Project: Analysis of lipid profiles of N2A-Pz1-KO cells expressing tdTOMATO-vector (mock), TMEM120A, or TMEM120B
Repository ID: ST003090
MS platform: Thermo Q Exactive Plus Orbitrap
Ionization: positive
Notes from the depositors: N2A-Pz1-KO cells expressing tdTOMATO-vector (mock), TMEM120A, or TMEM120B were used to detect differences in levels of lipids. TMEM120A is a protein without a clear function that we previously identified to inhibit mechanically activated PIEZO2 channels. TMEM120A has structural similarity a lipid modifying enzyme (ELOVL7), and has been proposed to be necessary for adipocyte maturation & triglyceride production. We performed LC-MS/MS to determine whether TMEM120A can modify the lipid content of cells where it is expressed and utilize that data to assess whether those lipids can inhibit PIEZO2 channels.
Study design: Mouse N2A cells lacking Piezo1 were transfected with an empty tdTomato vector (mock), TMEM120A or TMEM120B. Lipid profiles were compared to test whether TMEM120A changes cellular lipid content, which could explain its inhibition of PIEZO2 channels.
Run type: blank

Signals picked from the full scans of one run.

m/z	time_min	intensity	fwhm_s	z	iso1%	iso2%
360.2010	6.67	2.7e4	9	-	-	-
556.8739	6.67	1.8e4	33	-	-	-
311.1846	6.68	2.0e4	9	-	-	-
350.9414	6.68	1.4e4	48	-	-	-
347.2171	6.69	4.8e4	11	-	-	-
375.2483	6.69	3.1e4	10	-	-	-
490.8656	6.69	2.8e4	36	-	-	-
344.2054	6.69	2.3e4	5	-	-	-
386.1673	6.69	1.9e4	15	-	-	-
462.8926	6.69	1.8e4	22	-	-	-
340.9690	6.69	1.7e4	79	-	-	-
528.9010	6.70	3.6e4	40	-	-	-
355.9430	6.70	2.3e4	44	-	-	-
353.0677	6.70	1.4e4	17	-	-	-
413.0193	6.71	1.9e4	25	-	-	-
332.9575	6.72	3.6e4	46	-	-	-
416.9550	6.72	1.6e4	46	-	-	-
371.9156	6.73	2.8e4	20	-	-	-
478.8651	6.73	2.6e4	42	-	-	-
334.1556	6.73	2.4e4	19	-	-	-
764.3478	6.73	2.2e4	33	-	-	-
351.0044	6.73	1.8e4	23	-	-	-
464.9080	6.73	1.6e4	42	-	-	-
419.0448	6.73	1.5e4	19	-	-	-
349.9699	6.74	4.5e4	6	-	-	-
369.9148	6.74	2.6e4	43	-	-	-
769.3028	6.74	1.6e4	19	-	-	-
484.3474	6.74	1.5e4	24	-	-	-
407.0445	6.74	4.7e4	58	-	-	-
466.1749	6.74	4.1e4	11	-	-	-
411.0239	6.74	3.5e4	53	-	-	-
368.9772	6.74	3.1e4	57	-	-	-
320.9350	6.74	1.6e4	44	-	-	-
429.9614	6.75	1.7e4	56	3	66	-
664.8268	6.75	1.5e4	12	-	-	-
352.9620	6.76	4.8e4	48	-	-	-
517.2113	6.77	1.7e4	53	-	-	-
518.9457	6.78	1.7e4	42	-	-	-
572.9050	6.78	1.5e4	43	-	-	-
400.2018	6.78	1.4e4	11	-	-	-
400.3053	6.78	1.4e4	9	-	-	-
393.0988	6.78	1.4e4	49	-	-	-
311.1846	6.79	2.2e4	5	-	-	-
547.9365	6.79	1.5e4	23	-	-	-
508.2860	6.79	1.5e4	12	-	-	-
432.9697	6.79	1.4e4	38	-	-	-
534.2904	6.80	2.9e4	27	-	-	-
393.0514	6.80	1.6e4	48	-	-	-
402.2130	6.80	2.5e4	49	-	-	-
432.9273	6.80	1.8e4	62	-	-	-
468.9099	6.81	2.4e4	44	-	-	-
449.2569	6.81	1.6e4	22	-	-	-
346.9709	6.82	5.6e4	51	-	-	-
381.2168	6.82	2.0e4	40	-	-	-
344.2058	6.82	1.9e4	8	-	-	-
379.0133	6.82	1.8e4	52	-	-	-
408.3102	6.82	1.6e4	21	-	-	-
520.2747	6.82	1.5e4	10	-	-	-
349.9700	6.83	4.2e4	16	-	-	-
462.3055	6.83	2.6e4	53	-	-	-
311.1845	6.83	1.9e4	4	-	-	-
352.9441	6.83	1.8e4	40	-	-	-
306.9193	6.84	3.7e4	48	-	-	-
368.9165	6.84	3.5e4	51	-	-	-
390.9226	6.84	1.9e4	46	-	-	-
348.9412	6.85	3.9e4	46	-	-	-
544.8733	6.85	2.8e4	43	-	-	-
370.9481	6.85	2.7e4	47	-	-	-
347.9694	6.87	3.8e4	53	-	-	-
334.1555	6.87	2.2e4	13	-	-	-
450.9203	6.87	1.5e4	51	-	-	-
338.9618	6.87	3.3e4	54	-	-	-
490.2642	6.88	4.8e4	44	1	26	-
495.2195	6.88	1.4e4	13	-	-	-
454.9150	6.89	2.7e4	53	-	-	-
392.0072	6.89	1.4e4	46	-	-	-
311.1842	6.90	2.0e4	12	-	-	-
616.4622	6.91	1.8e4	38	-	-	-
377.0738	6.91	1.7e4	33	-	-	-
560.9046	6.91	1.5e4	23	-	-	-
317.1289	6.91	1.5e4	4	-	-	-
375.2005	6.92	2.2e4	58	-	-	-
410.9817	6.92	1.8e4	40	-	-	-
476.3212	6.92	1.6e4	48	-	-	-
462.9428	6.93	1.9e4	46	-	-	-
344.2059	6.93	1.9e4	5	-	-	-
408.0524	6.93	1.5e4	50	-	-	-
332.9354	6.93	1.4e4	4	-	-	-
416.3000	6.93	1.4e4	6	-	-	-
317.1290	6.95	2.0e4	3	-	-	-
514.3369	6.96	1.9e4	49	-	-	-
374.2167	6.97	2.1e4	15	-	-	-
357.2823	6.98	2.4e4	15	-	-	-
344.2053	6.98	1.9e4	6	-	-	-
451.1932	6.98	1.6e4	47	-	-	-
306.2270	6.98	1.5e4	75	-	-	-
371.9156	6.99	2.6e4	29	-	-	-
502.2641	6.99	1.8e4	44	-	-	-
377.2092	6.99	1.5e4	33	-	-	-
373.1641	6.99	3.3e4	13	-	-	-
317.1287	6.99	2.3e4	4	-	-	-
355.1535	6.99	1.8e4	17	-	-	-
360.2091	6.99	1.5e4	41	-	-	-
567.9145	7.00	1.5e4	8	-	-	-
395.1459	7.01	2.5e4	22	-	-	-
358.3423	7.02	3.7e4	28	1	34	-
832.3165	7.02	1.9e4	21	-	-	-
429.9978	7.03	2.2e4	46	-	-	-
363.1935	7.03	2.0e4	64	-	-	-
429.2801	7.04	2.0e4	16	-	-	-
344.3266	7.05	3.9e4	36	-	-	-
395.2464	7.05	1.9e4	26	-	-	-
441.1303	7.05	1.5e4	9	-	-	-
429.0625	7.06	2.3e4	53	-	-	-
362.2318	7.06	1.8e4	27	-	-	-
478.3369	7.06	1.6e4	49	-	-	-
349.9701	7.06	3.8e4	24	-	-	-
404.1779	7.06	3.1e4	8	-	-	-
349.0704	7.06	1.4e4	4	-	-	-
309.2038	7.06	1.4e4	47	-	-	-
317.1292	7.07	2.2e4	7	-	-	-
356.2425	7.07	1.6e4	22	-	-	-
660.3693	7.07	1.5e4	11	-	-	-
556.8740	7.07	1.5e4	6	-	-	-
377.0738	7.07	1.5e4	21	-	-	-
344.2061	7.09	2.2e4	8	-	-	-
435.1983	7.09	1.9e4	45	-	-	-
428.3366	7.09	1.6e4	54	-	-	-
377.2163	7.10	2.1e4	47	-	-	-
348.2376	7.10	1.8e4	64	-	-	-
500.3212	7.11	2.0e4	48	-	-	-
311.2207	7.11	1.4e4	24	-	-	-
413.2164	7.12	4.3e4	41	1	30	-
307.1872	7.12	2.3e4	105	-	-	-
396.2950	7.12	3.1e4	45	-	-	-
372.3467	7.13	3.0e4	31	-	-	-
332.9986	7.13	2.8e4	45	-	-	-
401.1847	7.13	2.7e4	45	-	-	-
311.1848	7.13	2.5e4	9	-	-	-
432.1221	7.13	2.3e4	23	-	-	-
317.1289	7.14	2.6e4	5	-	-	-
502.2430	7.14	1.8e4	24	-	-	-
402.0937	7.14	1.8e4	43	-	-	-
344.2055	7.15	2.4e4	6	-	-	-
425.1750	7.15	1.9e4	18	-	-	-
346.2219	7.16	4.6e4	12	-	-	-
332.0051	7.16	2.5e4	23	-	-	-
422.2741	7.16	1.8e4	46	-	-	-
567.9148	7.16	1.6e4	8	-	-	-
371.2036	7.16	1.5e4	41	-	-	-
390.1904	7.16	1.4e4	8	-	-	-
311.1843	7.17	2.2e4	3	-	-	-
372.0654	7.19	4.0e4	49	-	-	-
352.9835	7.19	3.1e4	44	-	-	-
464.3213	7.19	2.1e4	42	-	-	-
823.3138	7.19	2.0e4	16	-	-	-
370.3310	7.20	3.5e4	38	-	-	-
404.2339	7.20	3.1e4	32	-	-	-
316.2648	7.20	2.4e4	22	-	-	-
334.2752	7.20	2.3e4	25	-	-	-
303.1991	7.20	1.5e4	42	-	-	-
400.0967	7.21	1.7e4	20	-	-	-
333.1664	7.21	1.4e4	30	-	-	-
538.3369	7.22	1.8e4	11	-	-	-
376.0594	7.22	1.4e4	22	-	-	-
374.0624	7.23	3.6e4	40	-	-	-
818.3583	7.23	3.4e4	16	1	49	-
332.3152	7.23	2.4e4	23	-	-	-
344.2060	7.23	2.0e4	6	-	-	-
674.5041	7.23	2.0e4	28	-	-	-
320.2790	7.23	1.7e4	45	-	-	-
349.1616	7.23	1.5e4	29	-	-	-
312.2525	7.23	1.5e4	6	-	-	-
418.1960	7.24	4.6e4	12	2	49	-
401.1589	7.24	2.3e4	17	-	-	-
311.1849	7.24	1.9e4	13	-	-	-
317.1291	7.25	2.4e4	4	-	-	-
363.1772	7.25	1.9e4	47	-	-	-
423.1407	7.26	3.8e4	16	-	-	-
311.2208	7.27	1.5e4	6	-	-	-
341.1940	7.27	1.4e4	12	-	-	-
317.1283	7.28	1.9e4	4	-	-	-
402.1907	7.29	1.8e4	18	-	-	-
651.2192	7.31	3.1e4	32	-	-	-
361.3418	7.31	1.8e4	39	-	-	-
309.2057	7.31	1.4e4	21	-	-	-
344.2059	7.32	3.1e4	7	-	-	-
374.1956	7.33	3.3e4	48	-	-	-
652.2226	7.33	1.5e4	27	-	-	-
419.1073	7.33	1.4e4	27	-	-	-
353.0780	7.34	4.9e4	60	-	-	-
325.2774	7.34	4.4e4	34	-	-	-
415.2111	7.34	3.1e4	16	-	-	-
346.1644	7.35	4.4e4	39	-	-	-
502.3156	7.35	3.0e4	12	-	-	-
407.1459	7.35	1.4e4	9	-	-	-
307.1511	7.36	5.4e4	51	-	-	-
301.2845	7.37	3.1e4	13	-	-	-
455.2746	7.37	1.9e4	10	-	-	-
317.1289	7.38	2.5e4	5	-	-	-
